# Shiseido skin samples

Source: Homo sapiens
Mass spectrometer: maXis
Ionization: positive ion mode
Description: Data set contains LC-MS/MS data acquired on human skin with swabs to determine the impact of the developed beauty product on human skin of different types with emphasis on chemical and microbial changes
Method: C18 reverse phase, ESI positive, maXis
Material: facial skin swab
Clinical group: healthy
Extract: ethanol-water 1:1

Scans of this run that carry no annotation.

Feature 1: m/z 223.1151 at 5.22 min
139.978 24
189.007 16
190.035 9
194.057 26
200.941 12
202.949 29
203.112 79
204.121 21
207.139 29
207.890 27
214.147 100
221.040 29
221.118 20

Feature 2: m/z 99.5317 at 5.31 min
79.018 40
88.024 100
92.120 2
97.030 47

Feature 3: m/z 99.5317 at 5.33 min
79.017 33
80.990 14
88.023 100
96.011 18
97.028 30

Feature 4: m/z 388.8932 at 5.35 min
205.094 25
217.094 22
221.115 19
242.905 27
247.089 25
249.146 20
254.882 37
256.877 23
264.845 32
272.893 19
275.154 22
292.103 29
293.124 33
296.839 33
297.866 20
299.907 26
313.195 22
314.838 25
325.350 27
332.814 24
332.855 36
333.849 21
334.857 32
338.897 27
342.221 26
350.868 20
352.156 25
352.913 20
353.884 20
365.149 45
368.878 83
368.914 19
370.884 31
372.883 43
387.274 20
388.895 100

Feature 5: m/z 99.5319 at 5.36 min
79.018 45
88.001 2
88.022 100
89.041 3
89.109 5
91.021 10
97.029 75

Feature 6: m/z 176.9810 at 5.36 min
109.097 49
131.000 81
140.961 100
141.963 83
142.984 91
157.965 82
158.971 94
163.149 64

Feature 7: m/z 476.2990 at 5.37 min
89.059 87
99.079 60
103.081 79
103.120 60
131.095 54
169.120 55
214.109 54
222.135 63
223.136 60
229.074 64
231.137 77
253.914 63
255.127 60
262.924 79
263.181 64
264.132 68
290.891 49
302.902 63
350.153 50
359.791 84
360.997 97
362.344 64
373.835 79
379.798 51
390.090 75
399.833 100
428.830 61
438.908 51
440.251 66
458.282 61
459.790 53
460.139 78
463.345 90
467.470 74
473.285 53
473.785 85

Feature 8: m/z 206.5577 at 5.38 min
105.033 100
160.988 14
170.958 17
188.972 30
194.911 20
195.049 29
195.987 4
197.017 34
204.053 12

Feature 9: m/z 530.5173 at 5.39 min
103.076 56
104.090 32
109.100 35
117.089 90
133.085 54
147.086 30
149.061 74
151.081 37
161.120 44
177.112 100
189.045 31
191.129 34
191.145 31
192.127 33
243.116 33
253.922 33
271.924 34
299.189 35
319.942 37
329.881 31
341.853 36
369.875 37
374.859 41
389.787 30
394.843 38
403.229 39
415.348 31
421.496 32
430.930 34
446.865 32
461.452 48
480.512 47
493.807 43
498.490 63
507.498 50
528.310 44

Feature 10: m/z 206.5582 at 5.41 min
84.963 19
105.034 100
139.936 15
149.058 17
160.992 8
162.007 13
172.973 17
179.011 10
188.970 29
196.117 18
198.014 11
202.016 19

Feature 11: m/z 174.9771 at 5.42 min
113.990 49
132.036 42
135.956 51
140.967 53
150.006 38
156.965 100

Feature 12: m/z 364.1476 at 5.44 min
136.922 10
154.930 10
156.924 5
172.942 32
190.957 18
192.887 7
192.950 8
208.963 6
210.954 7
228.900 8
243.181 10
245.157 5
261.173 6
272.834 6
290.850 8
292.867 6
297.083 6
301.887 5
308.856 8
309.105 5
319.161 8
323.114 5
332.889 6
341.130 100
341.352 7
342.136 9
343.132 7
343.221 5
344.883 5
347.321 5
351.854 8
356.920 5
359.142 63
359.342 7
360.157 9
360.265 6

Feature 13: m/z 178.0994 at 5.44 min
113.984 94
117.954 78
119.017 16
124.972 100
131.979 80
140.961 34
158.957 46
159.968 43
168.021 100
173.029 61
174.995 59

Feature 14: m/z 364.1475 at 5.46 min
85.103 11
99.002 11
125.131 9
136.924 15
154.027 11
172.943 22
190.948 21
196.974 10
208.964 9
218.086 9
228.902 11
231.934 10
243.160 9
257.074 11
259.061 9
281.179 11
305.111 10
310.828 16
317.889 10
321.164 14
323.114 12
327.889 10
332.020 10
334.797 9
336.892 10
338.902 12
341.130 100
341.220 13
342.053 9
342.132 33
345.105 10
347.122 10
359.145 52
360.144 15
361.136 11
364.147 11

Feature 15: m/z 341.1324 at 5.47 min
136.920 6
138.937 4
149.090 2
156.926 3
172.938 3
174.973 4
189.006 3
189.043 3
190.956 22
232.928 3
260.881 4
261.875 3
281.181 3
300.891 3
300.916 4
302.861 6
305.113 5
311.905 5
323.118 9
328.377 3
330.029 3
331.219 3
338.912 3
339.250 8
339.345 3
341.131 100

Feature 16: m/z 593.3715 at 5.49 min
89.058 16
103.076 20
117.050 5
117.092 12
131.109 5
133.083 21
147.092 6
161.116 12
175.126 5
177.115 9
205.145 8
253.867 6
258.137 6
283.185 6
323.208 6
327.121 5
329.888 6
342.890 6
372.981 6
374.355 6
409.353 7
417.239 6
448.214 6
449.821 6
453.219 5
469.181 6
479.346 7
496.244 5
497.310 7
505.850 5
565.773 6
589.999 6
590.351 16
590.884 12
591.395 11
593.369 100

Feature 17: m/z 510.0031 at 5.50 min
136.081 17
213.915 17
221.168 19
228.911 18
237.097 18
244.040 17
253.983 22
258.957 17
326.267 16
365.687 20
374.155 26
377.869 17
385.934 21
392.729 21
399.231 16
413.902 16
416.222 18
435.004 25
442.477 16
445.062 17
446.481 18
446.853 38
456.775 19
466.301 20
468.375 17
474.293 17
475.308 25
486.800 16
498.492 97
498.986 16
499.013 22
499.509 16
499.988 17
507.308 19
507.498 100
507.996 34

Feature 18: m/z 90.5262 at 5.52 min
79.017 76
88.023 100
88.332 4
88.521 18
90.524 34

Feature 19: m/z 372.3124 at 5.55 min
86.041 17
109.101 9
117.071 10
125.132 11
225.037 11
227.062 12
233.122 10
250.961 8
258.276 10
262.919 17
265.215 16
268.262 14
279.125 9
287.258 9
301.127 17
305.818 14
308.183 9
315.129 25
316.847 9
319.943 14
325.875 12
333.145 13
339.149 8
343.099 13
349.873 12
351.148 100
352.155 14
352.192 8
352.292 12
353.146 11
354.952 12
361.169 13
369.155 17
370.158 8
370.352 9
372.310 100

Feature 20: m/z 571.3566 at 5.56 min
89.059 8
105.081 9
118.093 10
133.085 10
175.131 9
189.110 10
209.133 9
220.144 8
235.154 8
262.196 10
265.889 11
281.137 8
290.135 8
302.872 14
319.145 9
328.874 12
331.264 8
336.207 9
345.145 8
347.202 8
362.736 14
375.806 12
406.296 9
429.343 7
434.786 8
485.839 10
489.513 16
533.287 8
534.614 11
554.279 8
568.335 8
569.064 7
569.344 75
569.673 35
569.791 13
571.354 100

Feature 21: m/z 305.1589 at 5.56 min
95.093 8
101.052 13
123.141 5
229.151 10
233.199 11
239.919 9
255.287 7
260.929 10
273.068 12
276.914 9
285.293 15
303.308 18
305.157 100

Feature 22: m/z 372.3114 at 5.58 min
147.065 10
189.113 11
221.080 7
254.247 9
257.834 12
259.161 7
269.177 9
269.260 10
271.102 10
279.118 8
287.187 13
288.165 11
289.073 10
297.898 7
305.129 11
309.183 12
315.136 7
317.129 8
321.143 9
333.135 19
334.163 11
334.844 7
336.872 14
341.067 9
351.153 100
351.388 12
352.154 36
353.159 8
354.159 15
354.784 10
354.885 8
355.145 12
355.223 15
369.166 10
370.172 7
372.315 35

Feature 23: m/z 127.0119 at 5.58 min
99.002 100
100.054 15
102.973 43

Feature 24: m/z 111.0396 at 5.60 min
88.007 27
88.022 100
88.064 6
90.009 27
96.007 29
97.029 57

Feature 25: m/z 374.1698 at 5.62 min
165.021 12
197.049 10
215.084 15
219.001 8
221.052 8
250.038 9
251.164 9
254.247 13
257.064 8
263.171 11
284.174 14
290.897 8
294.317 13
296.138 11
299.898 13
315.130 10
318.165 13
318.879 8
322.881 9
333.134 23
333.294 14
345.231 12
348.012 9
351.152 100
352.155 31
353.142 10
353.168 12
355.316 9
356.156 8
358.802 14
366.877 12
369.170 19
370.204 9
372.233 16
372.326 12
372.367 13

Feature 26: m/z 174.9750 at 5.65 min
83.086 10
97.001 10
127.968 7
136.950 6
146.028 8
149.129 5
156.958 10
163.965 7
172.992 4
174.975 100

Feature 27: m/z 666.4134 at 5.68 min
131.088 45
133.088 91
143.115 66
145.123 51
148.102 50
161.117 50
218.021 38
221.134 38
222.140 56
227.061 47
241.108 66
279.244 38
325.093 43
345.382 37
410.986 43
416.280 43
434.253 53
435.218 41
462.818 44
495.245 38
506.818 43
510.099 36
528.469 52
560.079 40
561.254 70
591.375 52
598.014 43
609.028 43
628.652 44
629.491 56
637.748 36
640.345 36
646.037 40
663.954 100

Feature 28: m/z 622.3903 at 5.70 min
104.078 6
117.092 10
133.096 7
146.099 9
151.098 6
161.120 7
206.138 6
270.918 5
332.852 5
339.989 7
351.860 8
352.147 6
370.863 9
401.829 6
439.863 7
459.314 7
469.939 8
506.282 8
519.424 6
555.310 9
559.808 7
560.026 8
570.924 9
577.225 5
592.898 6
593.418 5
602.080 6
611.394 5
612.685 7
619.294 6
619.340 8
619.370 9
619.919 10
620.393 7
620.437 5
622.390 100

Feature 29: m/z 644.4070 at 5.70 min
101.059 6
117.096 5
131.108 5
175.139 6
205.049 5
264.174 7
271.110 5
337.147 6
352.860 7
368.883 5
427.875 8
446.853 6
453.276 5
453.721 6
470.850 5
483.297 5
485.354 7
506.817 4
508.903 7
535.785 8
541.971 7
559.767 5
565.737 5
574.217 4
586.278 6
589.762 6
612.966 6
614.871 5
624.341 5
627.348 5
628.306 5
641.388 7
642.356 6
642.423 5
642.876 7
644.407 100

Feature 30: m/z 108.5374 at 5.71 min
81.940 19
89.895 22
98.511 100

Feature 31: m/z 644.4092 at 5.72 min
101.061 50
194.998 39
248.088 35
252.978 45
269.073 35
291.045 46
314.894 43
317.845 59
341.849 45
388.895 47
389.897 55
403.273 51
417.170 50
420.929 31
424.012 35
432.776 64
475.082 52
482.315 35
522.747 45
530.283 33
548.694 45
554.403 47
555.741 39
556.863 57
575.649 39
594.377 64
597.027 35
600.707 50
608.954 55
613.113 35
626.385 36
630.681 47
632.743 39
641.370 91
642.422 100
642.893 40

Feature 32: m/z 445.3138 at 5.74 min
84.044 17
166.929 10
217.004 10
221.142 18
225.086 14
228.098 17
253.913 16
262.916 15
271.931 50
272.955 5
280.926 21
281.933 13
313.338 25
314.298 10
328.241 13
341.824 19
353.199 13
358.863 12
363.192 16
363.785 11
366.854 11
370.165 9
376.813 11
378.846 18
379.226 10
380.834 5
392.820 11
393.208 10
405.246 4
411.290 15
423.171 13
428.838 11
440.787 14
443.338 10
445.311 100

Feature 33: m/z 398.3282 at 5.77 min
119.084 7
123.134 7
185.099 7
236.861 7
260.909 13
267.887 9
269.922 10
274.102 8
281.895 12
282.272 13
283.868 8
292.896 8
296.316 6
297.883 12
299.902 11
301.905 10
314.190 7
326.149 14
331.207 12
332.206 9
337.217 10
338.401 7
339.397 9
357.143 6
359.866 8
372.244 7
375.920 9
377.008 7
378.893 6
378.972 11
380.216 9
381.203 10
381.243 9
385.874 7
396.481 13
398.326 100

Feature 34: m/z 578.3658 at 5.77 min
103.076 6
109.062 7
147.101 10
161.119 5
205.139 6
207.132 5
223.145 7
233.077 5
245.080 7
245.874 10
249.076 8
253.186 5
279.117 8
293.911 8
327.141 5
352.881 6
391.244 5
393.234 6
394.792 6
415.262 5
427.742 11
431.949 8
466.247 5
475.190 6
493.116 7
501.470 6
515.797 5
520.681 7
522.894 5
542.434 7
550.308 9
551.288 7
561.797 5
572.259 7
575.838 8
578.366 100

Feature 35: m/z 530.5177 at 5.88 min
89.057 47
99.045 35
103.074 38
218.122 34
228.931 34
248.889 29
281.076 30
290.929 50
329.296 29
342.225 37
347.999 32
348.779 31
371.217 30
379.180 48
389.188 46
395.482 55
404.994 58
451.503 35
454.816 36
457.779 31
482.465 43
484.811 27
486.146 37
497.764 33
498.487 57
498.988 35
502.903 31
503.810 36
507.499 100
508.006 32
511.125 27
511.340 36
519.006 44
519.506 30
522.212 35
524.963 29

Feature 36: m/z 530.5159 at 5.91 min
203.060 17
207.175 15
224.163 14
232.852 20
233.157 17
261.030 15
271.922 16
305.115 19
305.298 17
316.171 22
329.902 19
332.881 20
334.174 12
348.699 22
349.230 26
377.243 16
396.845 18
399.001 30
399.236 29
435.834 24
444.343 16
454.950 15
464.696 22
464.844 21
474.269 14
482.990 18
484.285 14
486.937 24
487.307 19
489.307 17
497.139 24
497.804 16
499.026 22
506.820 18
507.500 100
528.783 16

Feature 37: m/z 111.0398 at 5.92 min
87.002 73
88.023 100
90.957 12

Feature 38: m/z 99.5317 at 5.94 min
79.019 100
87.004 23
88.023 49
89.028 21
97.029 71

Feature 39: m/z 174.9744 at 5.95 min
138.962 100
156.970 60
157.027 9
164.964 75

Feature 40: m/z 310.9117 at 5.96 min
81.070 50
138.073 46
165.089 39
174.974 100
181.035 23
185.914 51
195.176 33
228.890 49
229.888 36
233.179 18
242.909 65
251.200 14
257.967 9
258.897 36
265.079 39
266.953 38
268.799 9
269.142 33
271.082 41
271.915 13
276.893 22
291.896 47
294.897 10
295.913 24
300.911 31
304.918 47
310.913 59
